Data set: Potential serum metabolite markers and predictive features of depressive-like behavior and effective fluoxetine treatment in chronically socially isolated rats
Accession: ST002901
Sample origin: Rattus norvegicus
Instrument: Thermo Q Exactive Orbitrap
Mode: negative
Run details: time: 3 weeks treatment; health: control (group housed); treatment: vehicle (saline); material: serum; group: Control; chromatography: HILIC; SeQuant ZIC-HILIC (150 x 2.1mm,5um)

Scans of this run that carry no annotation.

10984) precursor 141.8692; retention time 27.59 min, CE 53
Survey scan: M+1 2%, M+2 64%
69.8580   79, 73.3929   73, 83.7058   74, 86.4338   76, 91.9764   89,
136.4160   70, 137.9864   70, 138.4115   64, 141.8695   100

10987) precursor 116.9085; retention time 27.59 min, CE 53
54.0627   16, 73.0298   28, 99.9270   100

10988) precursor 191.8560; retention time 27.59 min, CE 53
61.9883   100, 90.0509   38, 120.9331   35, 144.9167   33, 145.8637   75

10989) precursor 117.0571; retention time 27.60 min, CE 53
55.2304   13, 63.4655   15, 67.2714   14, 69.0219   14, 72.6431   13,
99.9268   100, 112.3657   16

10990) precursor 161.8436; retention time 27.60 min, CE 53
53.9961   30, 84.0914   29, 143.8665   100

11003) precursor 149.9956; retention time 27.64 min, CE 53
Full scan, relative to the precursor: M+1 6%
56.3809   53, 60.5309   44, 71.8470   49, 149.9958   100

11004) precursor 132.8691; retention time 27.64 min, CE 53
57.9896   13, 78.1063   15, 81.9557   13, 116.0474   13, 132.8689   100

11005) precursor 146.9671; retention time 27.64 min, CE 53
61.9883   100, 62.8576   4, 89.0250   6

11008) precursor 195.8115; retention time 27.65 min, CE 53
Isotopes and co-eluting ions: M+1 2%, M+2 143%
50.2149   11, 160.8435   100, 195.8113   26

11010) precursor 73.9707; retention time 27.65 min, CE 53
66.1003   100

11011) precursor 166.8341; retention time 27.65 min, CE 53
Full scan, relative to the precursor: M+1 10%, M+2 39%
80.1073   92, 114.1547   92, 119.9979   100, 123.1617   97, 146.9667   95

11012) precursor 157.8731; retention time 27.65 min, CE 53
54.7581   15, 57.9755   100, 58.2772   18, 59.6757   15, 60.7542   19,
63.0180   16, 92.7830   22, 94.6454   22, 115.2643   18, 149.7596   19,
157.8729   28

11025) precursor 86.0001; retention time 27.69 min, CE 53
51.4768   22, 53.4010   26, 79.7413   31, 86.0002   100

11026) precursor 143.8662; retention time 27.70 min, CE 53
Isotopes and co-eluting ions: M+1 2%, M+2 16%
65.4948   85, 91.2158   100

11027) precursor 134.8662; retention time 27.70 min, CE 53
54.1927   10, 75.2223   12, 102.6929   11, 134.8667   100

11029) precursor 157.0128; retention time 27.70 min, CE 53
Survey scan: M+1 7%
89.0251   100, 91.9745   29, 104.0481   29, 108.0907   33, 125.0245   30

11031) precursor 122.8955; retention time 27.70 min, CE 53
56.1731   97, 80.0623   100

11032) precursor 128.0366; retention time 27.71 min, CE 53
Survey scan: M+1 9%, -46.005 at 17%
55.9176   66, 58.3779   81, 61.3897   72, 82.7487   70, 94.5626   100,
97.6786   76, 115.6843   93

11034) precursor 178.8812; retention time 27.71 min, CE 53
56.0727   25, 57.9755   100, 149.3767   31, 178.8813   37

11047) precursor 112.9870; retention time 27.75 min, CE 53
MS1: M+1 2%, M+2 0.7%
53.7494   7, 68.9958   100, 71.5085   9, 78.8935   8

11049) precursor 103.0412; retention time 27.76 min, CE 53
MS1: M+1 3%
57.0347   61, 59.0136   100, 73.0296   87, 91.9736   98

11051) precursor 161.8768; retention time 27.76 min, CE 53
52.9971   30, 91.9735   39, 143.8662   100, 161.8764   89

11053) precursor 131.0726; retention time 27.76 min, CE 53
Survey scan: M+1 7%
50.2865   76, 51.7274   83, 61.4746   81, 85.0667   100, 86.9496   84,
117.7895   86

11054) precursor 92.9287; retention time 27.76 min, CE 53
55.3248   74, 59.8986   87, 63.6330   74, 64.1465   93, 80.7579   94,
87.5384   91, 88.2244   86, 89.8747   100

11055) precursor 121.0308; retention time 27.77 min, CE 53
52.9834   31, 73.2528   31, 77.8065   32, 116.3575   36, 119.5104   32,
121.0308   100

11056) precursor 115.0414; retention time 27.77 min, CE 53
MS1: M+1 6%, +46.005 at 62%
64.2272   100, 74.9479   89, 77.7674   91, 79.2623   99, 98.6077   94

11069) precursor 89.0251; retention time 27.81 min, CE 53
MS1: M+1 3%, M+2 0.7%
71.0139   4, 87.0093   2, 89.0251   100

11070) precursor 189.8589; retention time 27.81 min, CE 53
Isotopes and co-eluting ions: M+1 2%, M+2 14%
61.9883   100, 68.9564   5, 143.8662   68, 161.8768   48, 175.8951   6,
189.8593   12

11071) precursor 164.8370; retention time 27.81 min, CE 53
66.8092   9, 93.2549   10, 100.5820   11, 126.7350   11, 134.1425   11,
164.8369   100

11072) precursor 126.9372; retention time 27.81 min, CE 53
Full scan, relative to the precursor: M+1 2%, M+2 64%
50.3496   72, 53.9587   59, 60.4034   62, 82.9465   100, 94.4378   68,
118.1140   74

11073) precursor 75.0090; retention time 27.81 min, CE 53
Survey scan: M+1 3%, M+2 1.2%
56.1390   15, 58.6587   16, 59.8621   15, 63.6806   15, 75.0090   100

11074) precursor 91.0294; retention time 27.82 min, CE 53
52.0324   61, 54.9639   69, 70.0610   65, 91.0293   100

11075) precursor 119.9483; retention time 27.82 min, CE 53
54.8482   7, 61.9882   100, 76.5316   9, 78.9847   8, 98.5676   10,
109.8217   8

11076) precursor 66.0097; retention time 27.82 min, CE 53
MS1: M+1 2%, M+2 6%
60.3607   4, 66.0097   100

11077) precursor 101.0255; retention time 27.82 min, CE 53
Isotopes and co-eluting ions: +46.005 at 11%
51.9032   76, 53.2567   73, 55.9571   100, 56.7348   77, 58.0183   77

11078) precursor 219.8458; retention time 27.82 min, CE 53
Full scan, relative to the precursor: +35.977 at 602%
67.1759   38, 70.6211   36, 83.0416   44, 128.3496   47, 139.7194   44,
202.8878   76, 219.8466   100

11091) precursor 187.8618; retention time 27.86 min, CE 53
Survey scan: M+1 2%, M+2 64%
61.9883   99, 62.0295   6, 87.9623   6, 134.0990   7, 141.8692   100,
157.0081   7, 159.8797   55

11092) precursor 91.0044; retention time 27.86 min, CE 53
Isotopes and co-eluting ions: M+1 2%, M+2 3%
50.9916   87, 54.6741   87, 55.2101   100, 65.7135   88

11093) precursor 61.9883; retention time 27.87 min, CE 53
61.9883   100

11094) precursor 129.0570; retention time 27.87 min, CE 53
53.5126   51, 84.9435   100

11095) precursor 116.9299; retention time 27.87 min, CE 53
73.0296   22, 91.9748   17, 92.9067   16, 99.9269   100, 116.9297   95

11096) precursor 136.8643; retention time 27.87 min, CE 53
69.7964   40, 85.3233   45, 93.0353   95, 136.8638   100

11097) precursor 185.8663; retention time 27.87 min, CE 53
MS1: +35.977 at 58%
50.1432   82, 57.2995   95, 60.3550   92, 71.3310   94, 80.1214   100

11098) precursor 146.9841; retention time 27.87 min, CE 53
61.9882   100, 80.0664   5, 89.0246   7, 112.9119   7

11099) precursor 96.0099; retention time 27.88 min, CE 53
50.4439   40, 68.0142   100, 72.9824   51, 86.9942   46, 94.2112   50

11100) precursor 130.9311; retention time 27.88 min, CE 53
70.8003   60, 84.3310   68, 85.0663   100, 98.5281   74

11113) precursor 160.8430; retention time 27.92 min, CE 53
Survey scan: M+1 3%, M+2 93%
63.9804   7, 91.9738   8, 137.6201   7, 145.3726   7, 160.8432   100

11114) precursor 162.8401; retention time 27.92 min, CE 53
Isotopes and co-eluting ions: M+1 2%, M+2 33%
55.0003   3, 56.9956   3, 91.9744   4, 97.0889   3, 143.1555   4,
162.8403   100

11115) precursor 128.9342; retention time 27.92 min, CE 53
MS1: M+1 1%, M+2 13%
55.2031   87, 78.2165   100, 89.3263   89, 111.6336   90, 122.8207   92

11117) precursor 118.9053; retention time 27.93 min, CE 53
71.3979   94, 72.8321   90, 85.8073   88, 88.8303   100

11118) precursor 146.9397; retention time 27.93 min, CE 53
54.6946   4, 61.9883   100, 73.1354   4, 89.0252   4, 97.4986   4,
102.0656   4

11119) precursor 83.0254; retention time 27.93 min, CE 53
58.5445   40, 61.5555   43, 72.0881   49, 83.0256   100

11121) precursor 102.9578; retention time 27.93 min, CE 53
59.0136   100, 72.8821   37, 73.0298   57, 86.9711   41, 91.9759   43

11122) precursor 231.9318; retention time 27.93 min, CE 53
53.7254   62, 55.1768   69, 57.1098   71, 60.2185   73, 63.4861   82,
91.7865   85, 92.3006   78, 128.8891   82, 132.7947   95, 136.6489   82,
214.4814   100

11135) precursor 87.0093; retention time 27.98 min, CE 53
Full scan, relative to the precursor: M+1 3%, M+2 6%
50.4480   89, 51.8456   84, 53.7437   80, 63.6826   91, 68.2341   93,
68.5054   81, 77.6753   92, 87.0095   100

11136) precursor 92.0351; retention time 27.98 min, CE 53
59.1806   9, 67.4125   9, 76.2106   9, 92.0353   100

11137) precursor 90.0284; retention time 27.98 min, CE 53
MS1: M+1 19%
64.2246   8, 66.8041   7, 85.5142   8, 90.0285   100

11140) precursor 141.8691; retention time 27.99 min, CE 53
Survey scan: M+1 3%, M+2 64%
74.8564   28, 141.8691   100

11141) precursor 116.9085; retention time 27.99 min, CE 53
99.9268   100

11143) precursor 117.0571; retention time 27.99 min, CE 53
52.1263   32, 55.8301   23, 60.3078   25, 69.8815   26, 70.4036   27,
95.6683   26, 99.9270   100

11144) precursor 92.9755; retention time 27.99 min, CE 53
65.0145   100, 74.6172   37

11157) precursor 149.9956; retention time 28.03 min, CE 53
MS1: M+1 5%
50.0563   34, 73.0435   39, 106.0061   57, 149.9955   100

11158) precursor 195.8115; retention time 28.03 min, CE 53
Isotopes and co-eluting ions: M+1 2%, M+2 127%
52.9971   6, 82.0316   6, 88.0990   7, 91.9743   7, 95.1308   7,
160.8434   100, 195.8127   43
